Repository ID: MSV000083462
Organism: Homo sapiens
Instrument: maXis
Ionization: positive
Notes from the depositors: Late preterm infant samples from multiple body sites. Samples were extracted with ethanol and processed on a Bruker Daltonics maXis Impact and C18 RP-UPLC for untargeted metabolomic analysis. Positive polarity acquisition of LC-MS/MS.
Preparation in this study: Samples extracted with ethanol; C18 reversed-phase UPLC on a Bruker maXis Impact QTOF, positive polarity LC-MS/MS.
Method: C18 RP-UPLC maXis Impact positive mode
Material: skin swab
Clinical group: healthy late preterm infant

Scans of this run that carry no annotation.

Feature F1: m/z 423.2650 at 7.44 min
strong (>30%): 153.0000 162.9844 180.9956
medium (5-30%): 134.9885 199.0070
weak (<5%): 154.0035 163.9878 171.0107 181.9987 182.9991 237.0596 255.0706 311.1350

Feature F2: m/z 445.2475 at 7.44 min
strong (>30%): 443.3492
medium (5-30%): 389.1832 445.2477
weak (<5%): 177.0344 179.0737 259.0424 315.1084 333.1179 343.1752 390.1860

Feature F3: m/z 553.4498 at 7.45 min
strong (>30%): 89.0632 133.0903 177.1173 340.2295
medium (5-30%): 85.1049 107.0742 113.1399 127.1537 134.0903 183.2161 221.1451 296.2035 318.2217 327.2139 340.7317 341.2356 371.2369 551.3755
weak (<5%): 87.0455 90.0658 99.1187 111.1219 117.0964 178.1214 227.2479 239.1556 318.7200 342.2184

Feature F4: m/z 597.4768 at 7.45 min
strong (>30%): 89.0636 133.0904 177.1180 384.2578
medium (5-30%): 71.0908 85.1048 127.1514 134.0954 141.1668 183.2177 221.1453 384.7603 415.2674
weak (<5%): 99.1208 113.1387 117.0954 178.1205 245.2362 271.2733 299.2665 302.0771 330.1080 358.1430 371.2394 442.2436 553.4514 595.2695 595.3842

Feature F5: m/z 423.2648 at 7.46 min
strong (>30%): 152.9998 162.9845 180.9955
medium (5-30%): 134.9887 199.0066
weak (<5%): 154.0034 163.9877 171.0110 181.9992 237.0600 255.0705 311.1361

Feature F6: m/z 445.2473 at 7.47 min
strong (>30%): 443.3492
medium (5-30%): 389.1827 445.2469
weak (<5%): 179.0735 259.0427 315.1068 333.1183 343.1757

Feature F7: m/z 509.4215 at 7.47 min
strong (>30%): 89.0632 133.0897 177.1183 296.2025 296.7026
medium (5-30%): 85.1042 134.0928 183.2188 274.1862 297.2018 341.1153 367.0972 385.0966 441.1726 507.3305
weak (<5%): 71.0753 71.0901 83.0894 97.1054 107.0724 113.1365 178.1199 277.1091 283.1826 297.7026 327.2082 397.1792 507.2202

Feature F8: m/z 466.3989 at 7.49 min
strong (>30%): 89.0634 133.0898 180.9948 252.1738
medium (5-30%): 71.0887 85.1052 113.1368 117.0934 134.0928 151.1028 152.9960 161.0715 162.9853 177.1172 182.0001 183.2180 199.0061 237.0593 239.1531 283.1867 293.1202 464.3155
weak (<5%): 97.1037 107.0731 311.1385 318.2162 333.1966 463.3189

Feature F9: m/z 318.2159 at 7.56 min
strong (>30%): 251.0862 318.2153
medium (5-30%): 105.0370 148.0595 149.0639 150.0678 161.0712 163.0341 181.0411 183.0825 189.0473 205.0959 207.0596 225.0726 227.1105 233.0767 252.0938 277.1037 296.2005
weak (<5%): 135.1208 145.0229 151.0697 274.1852 275.1963 278.1051 295.1226

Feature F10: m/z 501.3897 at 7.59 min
strong (>30%): 501.3897
weak (<5%): 252.1699 274.1880 309.1779 415.2852 433.2062 433.2896 443.3455 444.3520 459.3136 485.3335 499.1869 499.3693

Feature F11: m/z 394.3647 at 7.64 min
strong (>30%): 89.0643 133.0891 195.1298
medium (5-30%): 151.1001 196.1326 377.3363

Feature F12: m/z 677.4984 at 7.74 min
strong (>30%): 365.1469 677.4992
medium (5-30%): 337.1129 366.1482
weak (<5%): 338.1168 367.1528 631.4019 675.3932 675.4666

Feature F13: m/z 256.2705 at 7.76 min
strong (>30%): 256.2708
medium (5-30%): 88.0792 102.0930

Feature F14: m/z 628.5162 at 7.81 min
strong (>30%): 89.0635 133.0900 177.1174 261.1161 409.1349 507.2110 628.5109
medium (5-30%): 149.0662 189.0191 197.2319 221.1459 262.1181 287.0932 410.1408 415.2654 508.2091 611.4935 625.0554 625.3752 625.4247 626.3476

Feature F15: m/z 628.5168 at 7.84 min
strong (>30%): 89.0629 133.0894 177.1168 261.1162 409.1380 410.1411 415.2619 507.2133 611.4897 626.3549
medium (5-30%): 149.0628 197.2327 329.3156 625.0577 625.3904 625.4435 626.4553 628.5146

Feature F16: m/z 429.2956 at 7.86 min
strong (>30%): 151.0790 225.0820 427.3491
medium (5-30%): 125.0992 135.0836 145.1044 152.0795 179.0735 197.0852 207.0708 311.3063 312.3014

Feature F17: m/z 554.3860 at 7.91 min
strong (>30%): 554.3867
medium (5-30%): 551.3812
weak (<5%): 551.8773 552.3884

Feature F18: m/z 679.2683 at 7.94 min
strong (>30%): 337.1120 365.1447 677.4963
medium (5-30%): 338.1149 366.1481
weak (<5%): 133.0880 243.1047 289.2605 333.2887 338.0129 339.1191 367.1549 676.4174 677.2490

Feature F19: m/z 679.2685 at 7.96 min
strong (>30%): 365.1446 677.4958
medium (5-30%): 337.1136 338.1161 366.1464
weak (<5%): 367.1577

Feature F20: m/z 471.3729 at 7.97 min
strong (>30%): 471.3733
medium (5-30%): 151.0070 197.0128 369.3217 411.3354 412.3412 453.3450 469.3502
weak (<5%): 125.0993 153.0939 351.3124 427.3381 437.3481 455.3614

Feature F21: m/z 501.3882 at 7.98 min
strong (>30%): 501.3883
weak (<5%): 499.3838

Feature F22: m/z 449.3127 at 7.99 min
strong (>30%): 449.3137
medium (5-30%): 447.3152
weak (<5%): 149.0607

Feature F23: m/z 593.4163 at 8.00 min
strong (>30%): 411.3731 590.4476 593.4158
medium (5-30%): 412.3758 591.3284 591.4490
weak (<5%): 133.0885 186.0884 337.1094 413.3735 429.3884 589.4490 590.9019

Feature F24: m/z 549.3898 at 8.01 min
strong (>30%): 549.3895
medium (5-30%): 546.4185 547.3765 547.4137
weak (<5%): 115.0794 337.1148 545.4109 546.5054 547.2997

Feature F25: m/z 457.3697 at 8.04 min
strong (>30%): 421.3583 455.3644
medium (5-30%): 121.1024 133.1054 175.1543 193.1635 215.1465 419.3435 422.3580 437.3530 438.3568 439.3670 440.3727
weak (<5%): 135.0835 135.1204 145.1030 147.1229 161.1352 187.1525 189.1719 203.1457 211.1477 213.1716 259.2173 283.2103 313.2624 363.3177 403.3435

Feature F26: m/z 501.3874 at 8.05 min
strong (>30%): 501.3884
weak (<5%): 442.2233 498.2777 499.3368 499.3686

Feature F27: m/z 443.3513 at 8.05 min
strong (>30%): 443.3459
medium (5-30%): 199.1480 315.1013 389.1786 407.3444 441.3281
weak (<5%): 109.1049 381.3216

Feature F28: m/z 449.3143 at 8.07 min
strong (>30%): 449.3136
medium (5-30%): 133.1019 447.2882
weak (<5%): 123.1202 321.2429

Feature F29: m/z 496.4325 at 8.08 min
strong (>30%): 133.0899 365.2025 385.1555 439.2097 441.2173 493.3392 494.3445 494.5789
medium (5-30%): 134.0916 177.1147 442.2251

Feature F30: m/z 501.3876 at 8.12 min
strong (>30%): 501.3879
weak (<5%): 442.2275 498.2828 499.3767

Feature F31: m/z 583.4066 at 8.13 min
strong (>30%): 583.4056
weak (<5%): 117.0930 133.0911 139.1504 177.1168 293.1513 483.3797 558.0344 580.3663 580.9139 581.3084 581.4009

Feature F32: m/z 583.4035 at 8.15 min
strong (>30%): 583.4049
weak (<5%): 177.1175 483.3872 558.0372 580.3953 580.9014 581.2999 581.3882

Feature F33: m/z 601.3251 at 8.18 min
strong (>30%): 315.1039 601.3243
medium (5-30%): 179.0720 259.0396 471.1858 499.2524 527.2495 545.2606
weak (<5%): 177.0339 241.0300 260.0421 316.1076 317.1120 369.1175 371.1278 397.1148 415.1233 425.1783 427.1988 443.1911 445.2092 472.1879 489.2001 500.2587 501.2686 502.2726 528.2556 546.2635

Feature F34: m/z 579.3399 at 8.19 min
strong (>30%): 180.9937 235.0054 263.0004
medium (5-30%): 152.9977 162.9819 199.0036 216.9936 219.0108 237.0575 244.9898 264.0045 319.0645 375.1276 393.1392 449.2049
weak (<5%): 145.0063 181.9962 191.0134 236.0082 245.9934 275.0730 281.0115 291.0699 293.1185 320.0686 337.0775 347.1352 576.4360

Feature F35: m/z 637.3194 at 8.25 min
strong (>30%): 393.0946 581.2554 582.2582 637.3187
medium (5-30%): 147.1200 337.0307 394.0981 469.1274 525.1916 526.1957 583.2587
weak (<5%): 161.1398 189.1673 239.0537 283.1162 295.1152 338.0322 449.1529 470.1217 527.1965 635.4292

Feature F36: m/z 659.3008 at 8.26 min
strong (>30%): 659.3021
medium (5-30%): 657.4683
weak (<5%): 581.2516 583.2628

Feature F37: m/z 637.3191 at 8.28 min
strong (>30%): 337.0309 393.0953 525.1918 581.2551 637.3190
medium (5-30%): 147.1193 394.0973 469.1280 526.1934 582.2587 583.2610
weak (<5%): 83.0516 148.1248 161.1345 189.1697 239.0516 283.1112 295.1165 338.0408 351.1821 355.0428 449.1666 527.2021 634.4605 635.4379

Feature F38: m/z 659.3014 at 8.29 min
strong (>30%): 659.3030
medium (5-30%): 657.4771
weak (<5%): 601.3289 657.4045

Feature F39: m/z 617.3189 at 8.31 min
strong (>30%): 540.0162 617.3201
medium (5-30%): 179.0728 259.0408 269.1382 275.0368 315.1037 331.9636 389.1789 393.9781 413.9837 415.9769 455.9985 476.0033 477.9980 543.2454 558.0283 561.2556 613.9335 614.4434 615.4418
weak (<5%): 177.0314 289.9491 316.1080 331.0910 487.1921 515.2509 562.2518

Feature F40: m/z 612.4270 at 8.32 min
strong (>30%): 612.4246
medium (5-30%): 269.1396
weak (<5%): 149.0644 155.0699 180.9943 283.2704 315.0954 331.1022 417.2548 609.3416 609.4308 609.9304 610.3515 610.4608

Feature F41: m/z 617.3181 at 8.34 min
strong (>30%): 315.1022 540.0164 617.3184
medium (5-30%): 177.0351 179.0723 259.0412 269.1407 275.0334 317.1786 331.0966 333.1136 389.1772 393.9773 413.9872 415.9837 455.9980 476.0022 477.9979 558.0280 561.2511 614.4395 615.4421
weak (<5%): 270.1465 289.9461 443.1872 487.1827 562.2474 613.9198

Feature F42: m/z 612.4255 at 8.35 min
strong (>30%): 612.4260
weak (<5%): 117.0937 179.0758 180.9951 183.1051 209.0627 259.0377 265.1274 269.1398 283.2665 315.1046 317.1843 331.1041 389.1803 561.2442 609.3428 609.4205 609.9172 610.3344

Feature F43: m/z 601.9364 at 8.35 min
strong (>30%): 179.0720 259.0404 315.1034 499.2541 527.2454 545.2597
medium (5-30%): 117.0937 175.1359 177.0321 316.1062 331.2173 389.2648 411.3669 427.1945 443.1884 445.2061 447.3057 471.1832 500.2607 501.2646 505.3406 528.2535 546.2631 599.4093
weak (<5%): 180.0717 197.0814 369.1148 425.1773

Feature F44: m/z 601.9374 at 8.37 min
strong (>30%): 179.0723 259.0381 315.1020 499.2470 527.2457 545.2565
medium (5-30%): 117.0910 133.0911 175.1376 177.0349 316.1075 331.2188 365.1481 389.2602 390.2651 411.3674 443.1873 447.3058 471.1866 472.1734 500.2556 501.2645 505.3480 528.2553 546.2579 563.3922 599.4214 600.4202

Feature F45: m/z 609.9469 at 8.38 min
strong (>30%): 117.0934 159.1184 180.9925 389.2754 409.1319 448.2886 606.4172 606.9104 607.4199 608.4450

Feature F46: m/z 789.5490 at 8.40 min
strong (>30%): 789.5491
weak (<5%): 309.2902 310.2852 337.1126 365.1376 445.2458 475.3405 477.3353 787.4488 787.5225 787.5753 787.9458

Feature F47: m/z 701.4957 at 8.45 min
strong (>30%): 701.4944
weak (<5%): 309.2863 310.2990 319.0472 337.1168 365.1402 698.4955 699.4003 699.4401 699.4860

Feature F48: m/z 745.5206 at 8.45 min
strong (>30%): 745.5197
weak (<5%): 742.5126 743.4273 743.4892

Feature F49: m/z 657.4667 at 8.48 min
strong (>30%): 657.4677
weak (<5%): 611.4180 654.4424 655.4594 655.9606

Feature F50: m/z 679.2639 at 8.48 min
strong (>30%): 337.1104 365.1437
medium (5-30%): 309.2841 338.1115 366.1465
weak (<5%): 365.0825 367.1515 675.5025 676.4747 676.5153 677.4350 677.4990

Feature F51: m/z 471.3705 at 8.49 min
strong (>30%): 471.3750
medium (5-30%): 161.1349 251.0496 363.1756 469.3435
